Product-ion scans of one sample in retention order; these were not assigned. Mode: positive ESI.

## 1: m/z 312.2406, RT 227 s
ms2 = {189.035: 6, 188.040: 60, 181.099: 7, 178.039: 11, 177.046: 100, 176.013: 8, 175.007: 4, 146.059: 13, 145.067: 74, 117.110: 8}

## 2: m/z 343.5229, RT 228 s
ms2 = {327.941: 8, 327.349: 4, 327.080: 12, 326.092: 20, 325.106: 29, 324.155: 32, 309.031: 5, 300.095: 6, 285.024: 8, 284.075: 14, 269.039: 7, 267.946: 4, 219.023: 5, 218.049: 100, 213.091: 11, 198.002: 9, 177.008: 19, 175.058: 16}

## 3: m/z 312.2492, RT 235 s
ms2 = {295.066: 22, 294.089: 36, 293.053: 29, 292.103: 17, 282.118: 8, 277.231: 5, 275.126: 6, 268.159: 5, 265.972: 11, 264.192: 6, 246.987: 8, 246.065: 5, 239.047: 12, 188.034: 59, 181.060: 19, 178.053: 5, 177.030: 100, 175.058: 15, 160.002: 5, 151.006: 5, 145.090: 67, 117.102: 6}

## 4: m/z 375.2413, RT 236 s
ms2 = {358.090: 30, 357.057: 100, 356.202: 12, 355.188: 12, 339.095: 15, 328.163: 5, 285.086: 11, 283.062: 5, 244.042: 9, 243.056: 54}

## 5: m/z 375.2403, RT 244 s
ms2 = {358.076: 39, 357.046: 90, 356.096: 100, 355.171: 23, 345.171: 9, 340.048: 15, 339.062: 13, 338.118: 17, 332.084: 13, 330.009: 14, 328.142: 16, 321.027: 12, 318.115: 10, 288.016: 14, 285.023: 11, 283.077: 9, 274.019: 11, 257.015: 11, 256.101: 23, 244.016: 21, 242.982: 19, 191.078: 9}

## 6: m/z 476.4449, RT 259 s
ms2 = {460.137: 29, 459.187: 100, 458.247: 6, 458.046: 11, 457.078: 28, 447.041: 6, 446.100: 4, 445.099: 8, 443.068: 8, 441.062: 7, 432.104: 5, 431.150: 15, 429.994: 5, 429.065: 7, 421.992: 4, 415.017: 6, 309.104: 4}

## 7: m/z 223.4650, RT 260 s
ms2 = {205.017: 55, 204.001: 19, 203.121: 64, 195.081: 47, 194.178: 23, 186.035: 56, 181.066: 45, 180.048: 52, 179.096: 57, 177.934: 14, 175.178: 12, 164.988: 10, 163.958: 13, 163.179: 100, 162.016: 31, 161.128: 29, 134.976: 40, 121.022: 23, 119.084: 13}

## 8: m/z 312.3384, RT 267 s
ms2 = {295.171: 5, 294.257: 6, 294.035: 10, 293.091: 17, 282.994: 5, 279.057: 5, 274.145: 5, 266.993: 4, 254.012: 5, 248.983: 5, 177.958: 8, 177.023: 100, 152.106: 4, 144.986: 15}

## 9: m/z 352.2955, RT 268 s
ms2 = {334.073: 14, 324.005: 19, 323.023: 11, 322.020: 87, 309.063: 38, 296.971: 21, 295.973: 100, 294.013: 10, 265.940: 11, 261.954: 39, 236.811: 14, 236.045: 32, 234.997: 35, 234.008: 17, 219.998: 21, 217.019: 25, 215.996: 58, 209.964: 14, 191.977: 45, 190.997: 24, 179.960: 12, 172.006: 10}

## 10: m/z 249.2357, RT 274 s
ms2 = {231.089: 41, 229.067: 8, 221.067: 48, 219.058: 10, 217.021: 8, 216.101: 7, 206.046: 5, 204.986: 8, 204.062: 28, 199.015: 14, 189.045: 58, 187.047: 100, 185.085: 7, 173.011: 7, 171.142: 16, 164.006: 6, 161.072: 29, 159.095: 56, 157.048: 15, 143.152: 10, 131.088: 28, 129.097: 7}

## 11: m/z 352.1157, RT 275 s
ms2 = {334.132: 84, 333.127: 100, 332.089: 79, 324.007: 69, 322.066: 40, 316.056: 17, 315.074: 16, 309.065: 24, 306.049: 32, 304.232: 16, 295.957: 14, 291.115: 21, 279.978: 18, 261.963: 14, 245.030: 15, 235.027: 15, 234.052: 26, 224.202: 14, 219.998: 17, 216.018: 13, 214.983: 14, 191.943: 27}

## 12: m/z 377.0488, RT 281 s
ms2 = {361.077: 22, 360.084: 88, 317.077: 7, 258.069: 17, 257.074: 100, 256.088: 28, 245.074: 5, 244.080: 15, 243.056: 18}

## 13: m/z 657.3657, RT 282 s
ms2 = {640.095: 31, 639.167: 100, 622.133: 9, 621.172: 12, 504.108: 10, 487.092: 5, 486.111: 12}

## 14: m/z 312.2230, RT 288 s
ms2 = {297.056: 7, 295.033: 14, 294.059: 12, 293.041: 12, 268.111: 5, 267.138: 8, 218.053: 33, 207.112: 6, 192.095: 8, 189.035: 6, 188.062: 39, 185.930: 5, 178.030: 7, 177.038: 100, 176.011: 13, 175.026: 11, 162.021: 10, 145.081: 90, 143.039: 16, 137.053: 12, 121.069: 7, 117.111: 20}

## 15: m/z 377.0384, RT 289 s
ms2 = {361.085: 7, 360.061: 97, 359.099: 25, 358.253: 4, 358.053: 23, 357.091: 38, 347.086: 5, 341.064: 4, 334.051: 4, 332.117: 7, 331.189: 4, 258.057: 10, 257.046: 100, 256.040: 23, 251.138: 4, 245.067: 4, 244.014: 14, 243.056: 19, 195.028: 8, 163.022: 6}

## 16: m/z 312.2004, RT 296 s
ms2 = {295.045: 21, 294.101: 34, 293.210: 16, 293.002: 84, 292.058: 19, 278.080: 10, 277.075: 13, 267.117: 12, 264.032: 10, 252.076: 10, 249.190: 21, 236.048: 8, 218.063: 18, 199.218: 8, 190.071: 9, 187.992: 26, 177.033: 100, 176.080: 18, 175.010: 9, 164.178: 10, 152.040: 11, 145.080: 69}

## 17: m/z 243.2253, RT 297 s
ms2 = {232.954: 8, 232.074: 13, 225.216: 13, 224.043: 9, 223.104: 100, 216.079: 67, 205.178: 13, 201.115: 13, 186.020: 91, 185.179: 29, 174.060: 18, 172.175: 18, 169.042: 31, 168.078: 47, 165.042: 10, 147.116: 8, 136.178: 19, 135.018: 12, 127.056: 10, 113.022: 20, 112.115: 9, 107.053: 13}

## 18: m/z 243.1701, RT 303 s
ms2 = {224.118: 12, 223.089: 28, 215.986: 5, 187.090: 7, 186.027: 82, 172.113: 4, 169.092: 6, 168.029: 100}

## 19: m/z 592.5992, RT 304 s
ms2 = {576.109: 44, 575.248: 39, 575.056: 100, 574.093: 71, 573.098: 54, 558.068: 15, 556.967: 20, 556.231: 15, 548.206: 16, 547.898: 14, 547.139: 26, 545.134: 20, 533.120: 15, 530.947: 23, 517.984: 17, 503.132: 14, 493.165: 17, 492.693: 24, 492.143: 30, 461.100: 16, 455.037: 18, 307.036: 78}

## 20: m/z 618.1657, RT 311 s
ms2 = {489.107: 26, 488.118: 99, 487.060: 6, 482.122: 31, 481.134: 100, 454.114: 6, 453.167: 11}

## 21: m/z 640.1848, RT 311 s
ms2 = {625.155: 29, 624.140: 33, 623.146: 60, 622.203: 100, 621.152: 99, 620.183: 56, 516.084: 21, 510.128: 15, 508.142: 13, 504.098: 17, 503.082: 42, 502.134: 19, 501.120: 35, 488.122: 16, 486.033: 16, 462.079: 11, 461.122: 41, 460.191: 12, 444.124: 19, 443.119: 10, 354.155: 9, 270.120: 17}

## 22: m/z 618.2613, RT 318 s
ms2 = {489.136: 20, 488.125: 68, 482.153: 23, 481.134: 100, 461.132: 5, 460.143: 6, 364.068: 4, 358.132: 9, 357.098: 29, 315.116: 5, 299.085: 5, 298.091: 8, 297.143: 9}

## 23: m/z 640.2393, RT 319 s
ms2 = {624.144: 10, 623.134: 100, 622.169: 17, 621.166: 12, 620.162: 9, 504.123: 6, 503.130: 9, 502.154: 4, 501.177: 4, 489.165: 11, 488.137: 72, 487.117: 4, 486.097: 11, 461.214: 7}

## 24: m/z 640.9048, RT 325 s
ms2 = {624.110: 32, 623.135: 100, 622.206: 5, 621.110: 7, 504.114: 6, 489.089: 6, 488.120: 19, 487.120: 10, 486.149: 20}

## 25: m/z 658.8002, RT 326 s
ms2 = {642.156: 19, 641.134: 100, 640.229: 45, 639.161: 44, 627.818: 4, 624.150: 8, 623.193: 38, 622.039: 9, 620.997: 6, 523.084: 4, 506.184: 4, 506.024: 6, 505.103: 17, 504.094: 52, 490.061: 4, 489.186: 12, 488.053: 15, 486.930: 5, 486.057: 6, 478.137: 5, 460.182: 5, 270.026: 7}

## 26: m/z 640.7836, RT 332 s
ms2 = {625.273: 11, 624.135: 57, 623.130: 87, 622.148: 100, 621.104: 71, 603.974: 9, 510.058: 10, 504.146: 27, 503.145: 47, 502.179: 10, 498.174: 11, 489.053: 9, 488.113: 40, 487.114: 35, 486.103: 80, 477.208: 8, 468.135: 8, 462.137: 9, 461.069: 14, 460.141: 19, 351.086: 21, 299.124: 13}

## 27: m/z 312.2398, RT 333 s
ms2 = {295.095: 29, 294.034: 24, 293.081: 58, 292.060: 19, 281.210: 15, 281.000: 14, 280.132: 18, 275.022: 17, 267.040: 13, 263.077: 14, 253.983: 13, 237.064: 13, 218.074: 17, 189.157: 16, 188.066: 19, 177.073: 100, 175.981: 19, 162.035: 16, 145.070: 91, 143.031: 14, 137.058: 13, 117.094: 16}

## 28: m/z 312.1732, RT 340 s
ms2 = {310.047: 100, 309.042: 7, 294.097: 11, 293.140: 11, 292.054: 8, 283.072: 5, 282.101: 13, 264.074: 6, 177.019: 12, 145.064: 6}

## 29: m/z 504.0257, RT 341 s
ms2 = {488.199: 10, 487.105: 36, 486.113: 100, 485.102: 31, 484.104: 41, 399.144: 10, 398.086: 32, 392.104: 7, 381.124: 6, 380.061: 13, 369.083: 19, 368.128: 9, 367.078: 16, 352.042: 12, 351.073: 37, 343.085: 20, 342.165: 17, 341.082: 9, 337.109: 6, 326.037: 7, 325.108: 43, 309.183: 11}

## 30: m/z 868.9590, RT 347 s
ms2 = {724.423: 11, 723.391: 57, 722.419: 96, 708.402: 10, 707.390: 40, 706.426: 100, 560.373: 5, 399.303: 16, 398.330: 78}

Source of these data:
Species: Fungi
MS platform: amaZon X
Study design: Crude extracts of many fungal strains isolated from plant root endosphere were profiled by UPLC-ESI-MS/MS for chemotaxonomy. Each run is a different strain in pure culture.
Preparation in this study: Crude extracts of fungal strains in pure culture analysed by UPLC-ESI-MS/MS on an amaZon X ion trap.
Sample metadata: material: crude extract of pure fungal culture; method: UPLC-ESI-MS/MS, amaZon X; setting: root endosphere isolate
Data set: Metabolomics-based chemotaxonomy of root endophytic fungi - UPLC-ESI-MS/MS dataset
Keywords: Endophytes, Fungi
